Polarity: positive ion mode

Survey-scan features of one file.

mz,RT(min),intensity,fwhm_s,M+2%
388.210,2.83,1.5e4,2,-
424.162,2.83,9.4e3,2,-
581.814,2.83,7.2e3,2,-
809.364,2.83,5.8e3,2,-
257.979,2.83,5.1e3,3,-
459.275,2.83,4.5e3,2,-
498.945,2.84,2.6e4,2,-
476.305,2.84,2.6e4,2,-
747.914,2.84,1.4e4,2,-
748.404,2.84,1.0e4,2,-
640.130,2.84,9.4e3,2,-
511.590,2.84,8.6e3,2,-
682.360,2.84,5.5e3,2,-
218.151,2.84,5.4e3,11,-
383.949,2.84,4.4e3,1,-
640.543,2.84,1.4e4,3,-
640.737,2.84,8.8e3,2,-
539.787,2.84,5.3e3,4,-
596.312,2.84,5.0e3,2,-
799.915,2.84,4.6e3,2,-
640.938,2.84,4.3e3,2,-
645.319,2.85,1.1e4,3,-
506.234,2.85,8.1e3,2,-
429.269,2.85,5.3e3,3,-
602.316,2.85,4.8e3,2,-
350.472,2.85,4.4e3,2,-
379.538,2.85,6.7e3,2,-
498.293,2.85,5.2e3,2,-
590.304,2.86,7.8e3,2,-
498.543,2.86,6.0e3,2,-
257.975,2.86,4.6e3,3,-
429.517,2.86,4.5e3,3,-
580.794,2.86,4.2e3,2,-
554.265,2.86,2.4e4,2,-
594.615,2.86,8.8e3,2,-
433.942,2.86,6.7e3,2,-
519.302,2.86,5.6e3,3,-
538.529,2.86,5.1e3,2,-
578.255,2.86,5.0e3,2,-
519.627,2.86,4.8e3,3,-
